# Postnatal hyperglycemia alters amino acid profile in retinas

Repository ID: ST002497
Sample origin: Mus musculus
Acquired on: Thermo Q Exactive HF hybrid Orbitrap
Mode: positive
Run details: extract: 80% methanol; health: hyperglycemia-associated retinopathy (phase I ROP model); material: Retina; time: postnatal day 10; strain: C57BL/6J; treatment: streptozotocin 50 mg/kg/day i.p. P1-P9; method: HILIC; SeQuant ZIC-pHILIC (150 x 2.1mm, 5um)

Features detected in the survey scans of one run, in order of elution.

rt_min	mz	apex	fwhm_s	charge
19.17	212.1500	3.7e4	38	-
19.19	148.1098	2.4e5	24	1
19.21	293.2179	3.6e5	16	1
19.21	85.0847	2.0e5	15	-
19.21	149.1169	1.4e5	23	-
19.21	199.1165	3.9e4	24	-
19.21	147.1766	3.8e4	19	-
19.23	137.1034	4.5e5	21	-
19.23	129.1024	4.1e5	24	1
19.23	359.1637	2.1e5	21	1
19.23	315.1999	1.7e5	20	-
19.23	170.0980	1.3e5	16	-
19.23	257.9323	9.6e4	23	-
19.23	226.0859	7.9e4	32	-
19.23	101.1078	5.0e4	19	-
19.23	267.0618	4.7e4	35	-
19.26	147.0809	3.8e5	9	1
19.26	267.1124	9.9e4	30	-
19.26	130.0599	9.7e4	12	-
19.26	257.1526	6.3e4	37	-
19.26	199.0905	5.0e4	30	-
19.28	147.1453	3.8e5	11	1
19.28	90.0952	2.6e5	21	-
19.28	177.1088	1.2e5	27	-
19.28	130.1136	9.0e4	13	-
19.28	266.0784	6.4e4	42	-
19.28	84.0677	4.3e4	13	-
19.28	366.2146	4.1e4	24	-
19.30	154.1236	9.8e4	24	-
19.32	102.0918	2.2e5	22	-
19.32	128.0708	2.0e5	27	-
19.32	100.0762	1.0e5	24	-
19.35	99.0922	1.5e5	22	-
19.35	225.0519	4.7e4	38	-
19.41	337.8987	1.1e5	20	-
19.44	147.0816	8.6e4	14	-
19.44	354.9254	6.2e4	19	-
19.60	252.1627	2.0e5	25	-
19.67	252.6643	4.6e4	24	2
19.76	175.1592	3.7e4	11	-
19.78	217.9500	4.3e4	50	-
19.80	220.9253	4.4e4	219	-
19.85	142.9481	2.0e5	226	-
19.88	175.0778	1.6e5	8	-
19.99	175.0765	3.2e5	10	-
19.99	175.1599	3.1e5	8	-
19.99	174.9920	4.4e4	7	-
20.08	233.9147	3.7e4	268	-
20.10	175.0774	4.4e5	8	-
20.10	317.0593	3.7e4	25	-
20.12	219.0826	3.8e5	24	1
20.12	116.0709	3.6e5	39	-
20.12	386.2064	1.4e5	24	1
20.12	188.1756	1.0e5	206	-
20.12	254.0920	6.9e4	24	-
20.12	259.0749	6.9e4	25	-
20.15	219.1085	3.9e5	24	1
20.15	349.2302	2.0e5	18	1
20.15	371.2124	5.1e4	16	-
20.15	295.0774	4.6e4	21	-
20.15	241.0643	4.3e4	27	-
20.17	158.0924	1.8e5	29	-
20.17	207.1089	1.1e5	26	-
20.17	185.0810	7.3e4	22	-
20.17	229.1167	5.4e4	26	-
20.19	175.1627	7.4e4	9	-
20.19	229.0908	4.9e4	24	-
20.21	175.1606	4.5e5	21	1
20.21	184.1302	9.6e4	26	-
20.23	184.1238	3.6e5	26	-
20.23	359.2387	6.9e4	21	-
20.23	138.1054	5.5e4	28	-
20.23	70.0658	4.9e4	18	-
20.23	276.0740	4.3e4	27	-
20.28	185.1718	7.0e4	15	-
20.32	130.0975	4.7e5	31	-
20.34	127.0980	2.1e5	28	-
20.34	164.0668	7.4e4	516	-
20.34	162.9844	4.5e4	271	-
20.36	175.0778	2.8e5	12	-
20.36	175.1613	2.4e5	15	-
20.36	185.0825	5.4e4	16	-
20.36	185.1734	5.0e4	19	-
20.48	175.0766	2.6e5	12	1
20.64	164.9300	1.7e5	267	-
20.71	190.1378	1.7e5	22	1
20.73	164.9206	9.5e4	226	-
20.87	239.9319	3.8e4	167	-
21.12	142.9387	7.1e4	234	-
21.19	136.9499	6.0e4	225	-
21.31	97.9919	2.5e5	425	-
21.47	137.9839	1.6e5	240	-
21.47	180.0444	1.3e5	265	-
22.02	382.3162	4.0e4	232	-
22.05	157.1700	2.0e5	119	-
22.21	96.9579	6.6e4	202	-
22.37	197.0168	4.0e4	216	-
22.39	162.9291	1.2e5	225	-
22.58	203.9556	1.0e5	270	-
22.97	202.9215	2.4e5	227	-
23.11	143.0397	2.0e5	214	-
23.20	204.9129	5.2e4	231	-
23.41	268.8932	1.2e5	202	-
23.43	186.9119	5.4e4	236	-
23.71	116.0822	3.7e4	39	-
23.75	226.9043	4.1e4	134	-
23.84	308.8857	5.6e4	100	-
24.00	119.0399	9.8e4	211	-
24.05	128.9269	4.0e4	8	-
24.07	250.0508	4.8e4	141	-
24.07	374.8576	3.7e4	73	-
24.26	537.8743	4.3e4	42	-
24.31	128.9276	9.5e4	7	-
24.36	128.9801	1.2e5	7	-
24.39	128.9265	2.0e5	12	-
24.41	128.9796	2.4e5	7	-
24.50	579.8655	8.2e4	34	-
24.50	129.0329	5.0e4	5	-
24.50	128.8734	4.1e4	24	-
24.50	643.8386	3.9e4	36	-
24.52	526.8832	3.8e5	34	1
24.52	402.8821	2.2e5	36	1
24.52	548.8652	1.8e5	37	1
24.52	380.8742	1.8e5	41	-
24.52	424.8640	1.1e5	37	-
24.52	621.8568	1.0e5	36	1
24.52	800.8126	1.0e5	37	1
24.52	663.8478	1.0e5	34	-
24.52	884.7948	7.3e4	33	1
24.52	169.9798	6.6e4	18	-
24.52	758.8214	6.6e4	33	1
24.52	778.8306	6.1e4	38	1
24.52	654.8297	5.9e4	41	-
24.52	552.8106	5.6e4	41	-
24.52	926.7861	4.3e4	26	-
24.52	601.8476	4.1e4	34	-
24.52	592.8291	3.7e4	39	-
24.54	340.8816	4.6e5	36	1
24.54	212.9355	3.6e5	18	1
24.54	208.9382	3.0e5	20	-
24.54	234.0769	2.7e5	211	1
24.54	147.9979	2.1e5	24	-
24.54	464.8827	2.0e5	34	1
24.54	442.9006	1.8e5	20	1
24.54	252.9279	1.7e5	18	-
24.54	632.8477	1.6e5	40	1
24.54	610.8657	1.5e5	38	1
24.54	486.8646	1.3e5	41	-
24.54	104.0087	1.2e5	23	-
24.54	694.8481	1.1e5	40	-
24.54	570.8473	8.6e4	38	-
24.54	256.0585	8.2e4	29	-
24.54	705.8389	7.8e4	34	-
24.54	674.8388	7.7e4	37	-
24.54	486.8387	6.5e4	41	-
24.54	747.8304	6.1e4	33	-
24.54	842.8037	5.9e4	31	1
24.54	590.8564	5.8e4	36	-
24.54	190.9536	5.4e4	17	-
24.54	508.8468	5.2e4	42	-
24.54	789.8216	5.1e4	30	-
24.54	968.7772	4.7e4	33	-
24.54	166.9748	4.7e4	25	-
24.54	769.8123	4.2e4	32	-
24.54	727.8210	4.0e4	30	-
24.54	811.8039	3.7e4	29	-
24.57	716.8301	1.4e5	36	1
24.57	446.8460	1.3e5	41	-
24.57	212.0324	7.8e4	26	-
24.57	314.9022	7.1e4	31	-
24.57	831.8127	4.7e4	34	-
24.57	685.8297	4.5e4	36	-
24.57	676.8116	4.0e4	38	-
24.61	128.9275	2.6e5	6	-
24.61	128.9806	2.2e5	9	-
24.63	168.9055	5.1e4	13	-
24.65	128.9267	3.2e5	10	-
24.65	140.9714	5.8e4	38	-
24.67	128.9796	2.8e5	6	-
24.74	128.9800	1.9e5	8	-
24.87	290.8839	1.5e5	11	-
24.87	334.8737	9.8e4	11	-
24.87	396.8742	8.5e4	11	-
24.87	542.8573	7.9e4	10	-
24.87	356.8555	7.0e4	10	-
24.87	396.8483	4.4e4	10	-
24.87	648.8218	4.1e4	8	-
24.87	480.8568	4.0e4	10	-
24.87	564.8396	3.9e4	10	-
24.87	418.8560	3.9e4	9	-
24.90	184.9198	5.1e5	13	-
24.90	250.8914	3.2e5	11	1
24.90	312.8917	1.3e5	11	-
24.90	374.8922	4.5e4	11	-
24.90	290.9098	3.8e4	13	-
24.92	558.8311	5.7e4	9	-
24.92	228.9095	5.3e4	14	-
24.95	266.8653	2.4e5	10	-
24.95	306.8578	9.4e4	10	-
24.95	328.8657	8.0e4	10	-
